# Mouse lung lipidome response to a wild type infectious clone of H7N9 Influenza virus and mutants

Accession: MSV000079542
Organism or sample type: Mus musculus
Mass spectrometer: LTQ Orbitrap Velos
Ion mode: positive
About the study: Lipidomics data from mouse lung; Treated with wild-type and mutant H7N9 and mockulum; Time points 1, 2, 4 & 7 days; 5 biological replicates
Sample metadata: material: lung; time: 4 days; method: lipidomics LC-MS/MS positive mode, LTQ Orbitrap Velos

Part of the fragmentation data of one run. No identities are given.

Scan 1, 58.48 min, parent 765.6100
m/z: 183.9859; 184.9781; 185.9758; 187.0357
Abundance: 999; 363; 251; 44

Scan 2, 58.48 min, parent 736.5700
m/z: 184.0724; 185.0761; 186.0768; 294.3140
Abundance: 999; 255; 103; 45

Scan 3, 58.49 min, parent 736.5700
m/z: 184.0129; 185.0186; 186.0219
Abundance: 999; 273; 129

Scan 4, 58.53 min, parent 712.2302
m/z: 266.2090; 267.0986; 294.3035; 311.3148; 355.2380; 371.0823; 420.3158; 429.0652; 439.3436; 503.1510; 551.5994; 565.5834; 566.5255; 587.7319; 588.5636; 593.1700; 613.5620; 649.6521; 651.5885; 653.5586; 654.4532; 666.5479; 667.4640; 669.4534; 693.8412; 694.7742; 695.6047
Abundance: 999; 34; 528; 31; 48; 38; 38; 245; 137; 38; 57; 85; 40; 74; 35; 49; 44; 100; 45; 55; 41; 108; 143; 42; 61; 136; 37

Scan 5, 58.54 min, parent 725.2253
m/z: 95.0853; 109.1007; 120.9657; 123.1164; 146.9812; 164.0075; 184.0719; 233.8653; 441.2347; 542.4888; 568.3214; 579.5314; 600.5638; 601.5133; 605.5272; 682.4738
Abundance: 52; 49; 91; 43; 999; 138; 35; 30; 45; 103; 38; 328; 88; 220; 38; 62

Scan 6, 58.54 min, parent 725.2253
m/z: 361.2614; 362.2887; 364.2281; 365.2301; 386.3140; 579.5509; 600.5917; 601.5771; 624.4775; 627.6201; 666.5142; 679.7346; 680.4772; 681.5095; 682.5842; 706.6118; 707.5906
Abundance: 61; 61; 274; 150; 37; 92; 192; 999; 44; 88; 76; 33; 78; 145; 114; 52; 89

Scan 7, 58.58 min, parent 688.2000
m/z: 149.0442; 150.0434; 151.0408; 167.0548; 221.0835; 222.0832; 223.0792; 225.0425; 226.0420; 227.0380; 239.0943; 240.0940; 241.0905; 283.0473; 285.0084; 286.0085; 287.0056; 299.0611; 301.0582; 341.0168; 342.0181; 343.0143; 344.0140; 345.0126; 355.0685; 356.0699; 357.0665; 358.0663; 359.0306; 360.0279; 361.0247; 362.0253; 363.0220; 431.0863; 432.0865; 433.0833
Abundance: 494; 96; 150; 89; 287; 129; 240; 308; 100; 242; 146; 97; 137; 111; 131; 88; 207; 126; 138; 210; 141; 518; 237; 213; 128; 194; 595; 270; 293; 362; 999; 390; 424; 310; 170; 186

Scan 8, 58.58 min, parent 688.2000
m/z: 222.9621; 341.0362; 342.0424; 342.9779; 343.9577; 344.9952; 355.0508; 356.0822; 357.0519; 358.0553; 359.0392; 389.3013; 429.0273; 430.1048; 431.0859; 432.0628; 433.0500; 433.7752; 653.5574; 655.0868; 671.4498
Abundance: 39; 74; 63; 171; 90; 69; 46; 89; 199; 94; 107; 45; 130; 254; 999; 525; 809; 48; 51; 36; 290

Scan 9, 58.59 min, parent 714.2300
m/z: 165.0895; 267.2939; 277.1857; 283.3156; 291.2272; 292.2034; 294.3451; 295.3353; 309.1834; 320.2806; 335.2363; 356.9875; 364.3455; 378.3307; 415.2064; 419.4879; 429.0763; 430.2309; 431.1542; 449.5259; 549.5197; 567.2788; 581.0361; 600.4222; 613.5922; 645.4950; 653.8074; 655.8787; 677.8561; 678.6661; 679.5266; 695.7009; 696.6943; 697.6908; 699.3721; 712.6582
Abundance: 41; 381; 65; 903; 37; 73; 214; 364; 999; 37; 51; 35; 114; 94; 61; 44; 66; 175; 75; 37; 54; 51; 55; 46; 37; 39; 74; 79; 61; 64; 60; 186; 343; 483; 63; 38

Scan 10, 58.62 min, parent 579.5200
m/z: 121.1400; 123.1283; 124.1218; 125.1266; 135.0396; 136.0780; 137.0866; 149.0589; 150.1843; 151.0983; 152.1654; 163.0915; 164.2094; 165.1452; 166.1375; 221.1907; 222.2716; 239.2066; 240.1980; 241.1895; 247.2180; 248.2552; 249.2815; 265.2210; 266.2350; 267.2438; 313.2701; 314.2453; 315.2608; 321.2859; 322.2751; 323.2787; 504.5712; 505.5542
Abundance: 54; 73; 36; 43; 105; 76; 103; 91; 54; 96; 59; 49; 46; 82; 55; 35; 68; 455; 461; 150; 231; 241; 74; 832; 999; 405; 103; 202; 110; 135; 183; 100; 80; 158

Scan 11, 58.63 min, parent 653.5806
m/z: 245.1803; 246.2109; 263.2899; 264.2563; 265.2416; 313.2906; 339.3526; 341.2983; 353.3224; 354.2682; 355.2909; 356.2822; 369.3499; 371.4375; 379.2943; 380.3166; 382.4622; 387.3505; 397.3358; 407.3147; 408.3419; 415.3671; 547.5218; 548.5570; 561.5743; 575.5569; 576.5806; 577.6224; 579.5959; 608.6609; 618.6567; 635.5806; 636.5936
Abundance: 40; 34; 112; 122; 35; 138; 33; 182; 35; 37; 857; 937; 64; 42; 675; 997; 45; 52; 61; 181; 344; 65; 62; 418; 50; 84; 999; 32; 45; 46; 52; 145; 188

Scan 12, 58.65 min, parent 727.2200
m/z: 363.4100; 364.2407; 365.3440; 384.4232; 387.2321; 388.3163; 390.1411; 391.2974; 411.2502; 414.4231; 453.4093; 454.4650; 551.4764; 563.6793; 564.7378; 579.4932; 580.6493; 581.8386; 585.6604; 586.6610; 600.9127; 601.6084; 602.6307; 603.6318; 604.6340; 611.5350; 629.6627; 666.4813; 667.6229; 668.5966; 682.6798; 683.5410; 684.5714; 685.2173; 708.7839; 709.7655
Abundance: 84; 364; 288; 58; 100; 62; 121; 203; 53; 117; 75; 149; 105; 87; 88; 79; 91; 80; 82; 191; 62; 99; 999; 635; 130; 71; 361; 74; 263; 426; 277; 885; 848; 51; 78; 393

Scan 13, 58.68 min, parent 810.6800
m/z: 124.9991; 146.9810; 184.0721; 264.2664; 605.5473; 627.5279; 751.5204
Abundance: 31; 450; 999; 35; 220; 350; 98

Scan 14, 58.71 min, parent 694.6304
m/z: 100.1117; 111.0633; 137.1462; 141.0501; 166.8499; 184.0724; 222.0759; 265.8453; 298.2115; 309.2781; 311.2921; 321.2109; 322.2112; 354.0638; 523.3219; 591.3677; 605.1302
Abundance: 999; 62; 53; 62; 66; 546; 67; 58; 69; 417; 431; 169; 93; 64; 65; 56; 67

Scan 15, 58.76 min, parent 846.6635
m/z: 120.9656; 164.0076; 184.0723; 683.5946; 705.5762; 803.5547
Abundance: 134; 227; 999; 146; 356; 31

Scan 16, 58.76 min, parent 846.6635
m/z: 184.0867; 562.2927; 661.7791; 683.8176; 684.8145; 705.6500; 723.6610; 783.7872; 786.7871; 787.6537; 788.7174; 802.0375; 803.7238; 828.7914; 829.7039
Abundance: 86; 52; 576; 31; 42; 999; 68; 44; 53; 218; 137; 40; 779; 151; 49

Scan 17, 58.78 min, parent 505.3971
m/z: 136.0060; 157.0934; 163.0245; 173.0951; 175.0802; 177.0634; 207.2582; 219.2033; 221.1367; 281.1327; 283.2017; 308.3474; 311.3369; 323.2184; 372.1057; 387.3293; 404.3830; 407.3488; 417.2193; 429.1394; 431.4330; 433.5080; 442.3671; 445.3047; 446.3586; 447.3916; 448.2953; 459.3438; 460.4395; 463.3649; 469.4815; 475.5327; 486.9314; 487.5345; 488.2601; 488.9913
Abundance: 57; 81; 58; 58; 89; 100; 60; 57; 57; 71; 123; 66; 56; 134; 72; 109; 78; 136; 219; 90; 236; 75; 135; 262; 65; 717; 123; 160; 488; 58; 133; 65; 346; 999; 196; 125

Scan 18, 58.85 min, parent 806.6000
m/z: 184.0459; 361.2962; 385.2982; 386.3179; 387.3312; 389.3668; 390.3166; 392.3360; 415.3458; 417.4006; 418.3607; 420.3710; 421.3567; 422.3750; 446.3723; 664.6129; 665.6647; 762.6731; 763.6119; 787.6998; 788.6829
Abundance: 123; 74; 46; 65; 35; 54; 178; 247; 123; 82; 169; 175; 224; 118; 437; 39; 999; 92; 40; 63; 231

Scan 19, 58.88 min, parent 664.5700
m/z: 287.2192; 288.2171; 289.2445; 341.3207; 342.3163; 343.3193; 361.2531; 362.3500; 363.2686; 552.3505; 607.6015; 608.4557; 629.5750; 646.5917; 647.5882; 648.2485
Abundance: 54; 67; 34; 215; 433; 288; 32; 64; 45; 108; 97; 652; 219; 95; 999; 36

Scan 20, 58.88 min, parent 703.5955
m/z: 184.0724; 339.2881; 340.2915; 365.2640
Abundance: 999; 191; 222; 31

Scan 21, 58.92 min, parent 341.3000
m/z: 81.0970; 83.1152; 95.0987; 97.1062; 109.0673; 111.0932; 123.0889; 125.1447; 135.0605; 137.0872; 139.0574; 151.0788; 165.1696; 179.1329; 193.1856; 248.2391; 249.2238; 265.2825; 266.2556; 267.2773; 281.2692; 285.2792; 323.2790
Abundance: 223; 154; 302; 283; 241; 205; 193; 53; 32; 155; 30; 74; 56; 33; 53; 74; 178; 39; 126; 542; 33; 999; 64

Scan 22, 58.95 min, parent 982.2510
m/z: 248.9794; 250.9713; 267.0017; 281.0555; 297.1252; 299.0665; 313.2202; 324.9203; 340.9503; 355.0294; 371.0995; 405.3282; 415.0239; 429.0258; 431.2007; 432.3323; 433.2345; 434.3056; 445.0759; 503.2348; 519.1191; 521.2928; 671.2568; 900.7081; 938.4551; 963.9598; 964.7100
Abundance: 50; 110; 230; 454; 83; 37; 45; 68; 419; 755; 535; 52; 41; 387; 113; 53; 999; 126; 642; 125; 198; 43; 38; 60; 36; 94; 60

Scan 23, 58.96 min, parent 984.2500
m/z: 266.9812; 269.9404; 281.0268; 283.1624; 325.0349; 341.0762; 341.9815; 342.9578; 355.1118; 356.1235; 357.0563; 371.0872; 372.0266; 373.0754; 416.4077; 429.2050; 430.2200; 431.2301; 433.2552; 434.2494; 435.3394; 445.2322; 446.3411; 447.1369; 504.1917; 505.1005; 519.2737; 520.4157; 521.2155; 837.7977; 923.9531; 924.9069; 925.9335; 939.6123; 965.9971; 966.9506
Abundance: 287; 79; 679; 155; 169; 391; 231; 235; 866; 304; 429; 999; 343; 348; 145; 334; 223; 245; 124; 128; 110; 576; 405; 413; 87; 94; 270; 119; 160; 94; 107; 109; 104; 127; 213; 181

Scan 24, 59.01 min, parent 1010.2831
m/z: 250.9515; 267.0228; 281.1135; 313.2704; 314.3918; 341.0568; 355.0693; 371.1573; 402.2842; 429.1835; 431.2702; 432.3116; 433.2879; 434.2492; 435.2958; 445.1385; 457.3577; 458.4057; 519.1415; 598.7700; 695.7937; 696.5435; 697.6267; 701.7531; 728.5518; 729.5114; 848.6190; 856.7634; 915.6329; 921.8699; 935.7777; 950.0514; 965.0222; 973.9164; 991.9697; 992.7506
Abundance: 92; 122; 96; 153; 92; 199; 412; 246; 139; 143; 265; 112; 999; 896; 442; 360; 90; 84; 119; 119; 168; 145; 185; 95; 352; 114; 107; 109; 92; 129; 90; 157; 127; 118; 821; 273

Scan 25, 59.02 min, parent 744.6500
m/z: 183.9895; 603.5747; 684.4707; 685.5287; 726.7355
Abundance: 184; 999; 40; 64; 34

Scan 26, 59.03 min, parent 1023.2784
m/z: 368.4349; 396.1270; 403.3898; 413.3451; 420.4889; 431.1255; 507.4197; 549.9415; 552.5637; 601.6956; 627.7386; 649.7865; 693.7753; 708.6995; 711.4087; 743.4290; 757.5920; 807.0751; 810.0682; 833.0227; 837.0211; 837.8495; 863.7404; 887.4436; 893.6881; 929.0387; 933.8660; 949.8672; 961.3337; 961.9838; 963.7162; 967.6537; 993.0049; 996.1781; 1004.9053; 1005.9248
Abundance: 129; 286; 153; 169; 128; 153; 194; 130; 153; 232; 199; 127; 156; 123; 211; 183; 161; 163; 124; 154; 150; 140; 162; 180; 263; 170; 145; 289; 153; 180; 259; 185; 235; 185; 999; 899

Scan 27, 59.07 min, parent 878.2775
m/z: 237.0926; 311.1425; 607.2026; 828.6729; 829.3470
Abundance: 208; 32; 64; 136; 999

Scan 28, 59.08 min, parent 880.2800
m/z: 163.0596; 237.0781; 238.0785; 239.0746; 311.0968
Abundance: 36; 999; 250; 226; 55

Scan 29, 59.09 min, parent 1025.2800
m/z: 365.4307; 415.3275; 450.3600; 461.3284; 491.1721; 552.7568; 570.6149; 603.4164; 604.1993; 615.4856; 670.0325; 686.5802; 687.4597; 712.4562; 715.5646; 716.3661; 717.5035; 741.5643; 743.5548; 779.8074; 787.3802; 804.7318; 809.7771; 817.5621; 839.5353; 870.9464; 876.5547; 903.6487; 937.9669; 965.9156; 967.3322; 978.5028; 982.2544; 1006.8795; 1007.5070; 1008.4510
Abundance: 84; 171; 117; 150; 95; 110; 98; 178; 88; 125; 90; 90; 185; 157; 107; 161; 87; 223; 118; 101; 141; 100; 90; 142; 87; 89; 88; 119; 261; 150; 213; 275; 115; 999; 315; 264

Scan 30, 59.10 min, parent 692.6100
m/z: 184.0437; 327.2314; 341.3184; 343.4227; 353.2658; 363.4251; 376.3811; 383.2957; 387.3062; 409.2765; 437.3601; 523.4962; 529.5021; 545.5126; 546.5887; 549.6439; 551.6021; 552.6520; 577.6434; 604.4785; 618.5302; 629.6898; 633.0039; 639.5222; 646.9390; 647.6747; 657.1102; 657.7231; 673.6753; 674.6386; 675.7050; 692.6031
Abundance: 260; 43; 120; 55; 470; 39; 57; 73; 65; 909; 56; 39; 35; 30; 145; 64; 999; 31; 127; 193; 31; 164; 34; 35; 36; 276; 47; 89; 85; 377; 292; 358

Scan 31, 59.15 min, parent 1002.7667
m/z: 403.4049; 419.3043; 426.2828; 437.2874; 457.3721; 579.6547; 603.4797; 623.7305; 639.5741; 667.7189; 677.5573; 679.8027; 701.9095; 705.4647; 723.7087; 734.4851; 740.9072; 776.9025; 795.8816; 810.7727; 823.9789; 831.8102; 836.8094; 841.5242; 867.9718; 872.7238; 914.0063; 939.9860; 942.8929; 943.7305; 958.6530; 967.0248; 967.8594; 971.6427; 984.1239; 985.0363
Abundance: 95; 104; 108; 135; 141; 117; 133; 278; 196; 138; 116; 213; 111; 112; 101; 142; 123; 120; 105; 369; 119; 143; 133; 148; 147; 131; 105; 114; 178; 171; 133; 175; 120; 194; 139; 999

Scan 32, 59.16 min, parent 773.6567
m/z: 184.0381; 185.0057; 385.3193; 390.3092; 633.6122; 650.6440; 651.5941; 731.5958; 755.7139; 756.6803
Abundance: 999; 135; 40; 92; 176; 375; 52; 420; 31; 146

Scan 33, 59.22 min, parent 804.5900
m/z: 183.9967; 385.2849; 420.3175; 420.9778; 662.6263; 663.6216; 680.6444; 745.5664; 760.6049; 761.5962; 786.6592
Abundance: 40; 298; 999; 59; 59; 69; 32; 44; 357; 275; 170

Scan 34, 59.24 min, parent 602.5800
m/z: 264.2296; 265.1739; 282.2318; 572.5779; 584.6201
Abundance: 718; 92; 69; 136; 999

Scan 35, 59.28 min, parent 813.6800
m/z: 184.0201; 185.0133; 627.6139; 628.5797; 753.5603; 754.5872; 794.7408; 795.7310
Abundance: 999; 57; 35; 244; 156; 83; 37; 123

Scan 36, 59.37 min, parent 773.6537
m/z: 184.0315; 632.6320; 755.7026
Abundance: 999; 182; 153

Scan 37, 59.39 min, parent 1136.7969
m/z: 632.7611; 650.9125; 794.8069; 812.6826; 956.9590; 974.8544; 1118.8138; 1119.9067
Abundance: 338; 53; 92; 61; 140; 150; 999; 47

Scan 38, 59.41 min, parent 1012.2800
m/z: 341.0903; 355.0933; 355.9883; 371.3073; 387.2335; 389.3148; 390.3604; 402.3414; 403.3117; 429.3978; 436.2877; 447.1717; 511.7279; 520.1829; 577.3800; 597.6552; 683.6403; 691.5254; 729.6857; 730.5792; 731.7396; 744.6389; 802.5048; 810.8450; 833.9729; 850.9088; 885.7461; 924.0421; 949.9646; 951.9244; 952.8912; 953.9484; 954.9401; 980.8364; 994.0806; 995.0209
Abundance: 139; 45; 48; 84; 36; 179; 54; 252; 161; 35; 68; 38; 36; 53; 36; 40; 56; 35; 463; 999; 177; 35; 50; 37; 47; 47; 56; 43; 75; 89; 89; 54; 54; 49; 282; 262

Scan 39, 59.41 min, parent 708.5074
m/z: 184.0724; 185.0762; 439.2017; 495.2638; 551.3260; 607.3887
Abundance: 211; 57; 237; 999; 404; 75

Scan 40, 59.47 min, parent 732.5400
m/z: 183.9720; 340.3359; 364.2424; 365.2657; 366.2425; 368.3625; 392.2820; 393.2606; 394.2887; 591.6105; 714.5927
Abundance: 409; 40; 66; 106; 58; 33; 98; 176; 101; 999; 86
